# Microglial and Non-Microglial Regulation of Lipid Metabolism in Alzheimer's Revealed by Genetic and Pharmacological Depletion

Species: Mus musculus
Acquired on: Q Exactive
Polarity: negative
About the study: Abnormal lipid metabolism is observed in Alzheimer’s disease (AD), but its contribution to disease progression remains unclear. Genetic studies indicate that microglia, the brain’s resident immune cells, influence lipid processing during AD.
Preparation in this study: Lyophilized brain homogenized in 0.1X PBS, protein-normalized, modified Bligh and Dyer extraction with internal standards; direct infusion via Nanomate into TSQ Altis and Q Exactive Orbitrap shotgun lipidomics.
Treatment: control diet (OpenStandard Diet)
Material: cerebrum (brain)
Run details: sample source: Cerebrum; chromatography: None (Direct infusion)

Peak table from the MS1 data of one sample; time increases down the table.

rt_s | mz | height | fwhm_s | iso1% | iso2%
57 | 758.931 | 2.5e4 | 2 | - | -
57 | 575.945 | 2.5e4 | 4 | 35 | -
57 | 593.448 | 2.4e4 | 3 | 104 | -
57 | 983.916 | 2.4e4 | 2 | - | -
57 | 602.452 | 2.3e4 | 3 | - | -
57 | 824.938 | 2.3e4 | 3 | - | -
57 | 688.390 | 2.3e4 | 3 | - | -
57 | 774.942 | 2.3e4 | 7 | - | -
57 | 632.328 | 2.3e4 | 3 | - | -
57 | 933.920 | 2.3e4 | 2 | - | -
57 | 618.446 | 2.3e4 | 3 | 79 | -
57 | 600.944 | 2.2e4 | 6 | - | -
57 | 936.935 | 2.2e4 | 4 | - | -
57 | 577.454 | 2.2e4 | 4 | - | -
57 | 649.951 | 2.2e4 | 3 | - | -
57 | 668.443 | 2.2e4 | 3 | 49 | -
57 | 718.440 | 2.1e4 | 3 | - | -
57 | 735.442 | 2.1e4 | 3 | - | -
57 | 990.922 | 2.1e4 | 3 | 69 | -
57 | 786.391 | 2.1e4 | 2 | - | -
57 | 940.925 | 2.0e4 | 4 | - | -
57 | 706.937 | 2.0e4 | 3 | - | -
57 | 826.431 | 2.0e4 | 6 | - | -
57 | 656.959 | 2.0e4 | 5 | - | -
57 | 956.920 | 2.0e4 | 3 | - | -
57 | 657.948 | 2.0e4 | 4 | 68 | -
57 | 643.382 | 1.9e4 | 3 | - | -
57 | 556.965 | 1.9e4 | 3 | - | -
57 | 607.952 | 1.9e4 | 4 | - | -
57 | 776.434 | 1.9e4 | 3 | - | -
57 | 656.941 | 1.9e4 | 2 | - | -
57 | 833.927 | 1.8e4 | 2 | - | -
57 | 699.949 | 1.8e4 | 3 | - | -
57 | 918.832 | 1.8e4 | 3 | - | -
57 | 967.922 | 1.7e4 | 2 | - | -
57 | 771.392 | 1.7e4 | 2 | - | -
57 | 678.462 | 1.7e4 | 2 | - | -
57 | 557.955 | 1.7e4 | 3 | 56 | -
57 | 552.455 | 1.7e4 | 6 | - | -
57 | 909.927 | 1.7e4 | 2 | - | -
57 | 608.950 | 1.6e4 | 3 | - | -
57 | 622.956 | 1.6e4 | 6 | - | -
57 | 568.450 | 1.6e4 | 2 | - | -
57 | 891.921 | 1.5e4 | 5 | - | -
57 | 558.952 | 1.5e4 | 4 | - | -
57 | 701.438 | 1.5e4 | 2 | - | -
57 | 722.950 | 1.5e4 | 4 | - | -
57 | 893.429 | 1.5e4 | 2 | - | -
57 | 720.857 | 1.4e4 | 2 | - | -
57 | 606.963 | 1.4e4 | 4 | - | -
57 | 594.961 | 1.4e4 | 6 | - | -
57 | 794.949 | 1.3e4 | 4 | - | -
57 | 901.426 | 1.3e4 | 2 | - | -
57 | 810.437 | 1.3e4 | 2 | - | -
57 | 550.956 | 1.3e4 | 4 | - | -
57 | 587.319 | 1.2e4 | 2 | - | -
57 | 976.422 | 1.2e4 | 2 | - | -
57 | 804.953 | 1.1e4 | 2 | - | -
57 | 943.538 | 1.1e4 | 3 | - | -
57 | 604.966 | 1.1e4 | 3 | - | -
57 | 654.963 | 1.1e4 | 3 | - | -
57 | 616.956 | 1.1e4 | 4 | - | -
57 | 872.941 | 1.1e4 | 2 | - | -
57 | 868.948 | 1.0e4 | 2 | - | -
57 | 894.941 | 1.0e4 | 4 | - | -
57 | 835.436 | 9.0e3 | 2 | - | -
57 | 749.945 | 9.0e3 | 3 | - | -
57 | 565.952 | 8.5e3 | 2 | - | -
57 | 646.954 | 8.4e3 | 3 | - | -
57 | 822.926 | 8.2e3 | 2 | - | -
57 | 993.923 | 7.9e3 | 2 | - | -
57 | 818.434 | 2.1e4 | 2 | - | -
57 | 567.957 | 1.9e4 | 3 | - | -
57 | 646.360 | 1.7e4 | 3 | - | -
57 | 708.935 | 1.5e4 | 3 | - | -
57 | 652.449 | 1.5e4 | 3 | - | -
57 | 924.932 | 1.4e4 | 3 | - | -
57 | 686.949 | 7.7e3 | 4 | - | -
58 | 834.568 | 7.3e4 | 2 | - | -
58 | 772.484 | 6.8e4 | 3 | 86 | -
58 | 650.401 | 4.4e4 | 2 | - | -
58 | 759.476 | 2.8e4 | 4 | - | -
58 | 803.560 | 1.8e4 | 15 | - | -
58 | 872.636 | 3.9e4 | 5 | - | -
59 | 715.942 | 1.3e4 | 6 | - | -
60 | 717.938 | 7.1e4 | 4 | - | -
60 | 842.930 | 6.3e4 | 4 | - | -
60 | 892.926 | 5.7e4 | 4 | - | -
60 | 926.930 | 5.1e4 | 4 | - | -
60 | 796.483 | 4.7e4 | 5 | 104 | -
60 | 840.932 | 3.1e4 | 4 | - | -
60 | 792.385 | 2.0e4 | 8 | - | -
60 | 769.500 | 7.2e4 | 4 | 61 | -
60 | 808.547 | 6.9e4 | 6 | 41 | -
60 | 759.476 | 6.3e4 | 3 | 122 | -
60 | 734.468 | 5.4e4 | 3 | 139 | -
60 | 650.401 | 5.0e4 | 9 | 42 | -
60 | 804.514 | 4.8e4 | 10 | 53 | -
60 | 784.546 | 4.4e4 | 4 | - | -
60 | 860.939 | 4.3e4 | 3 | - | -
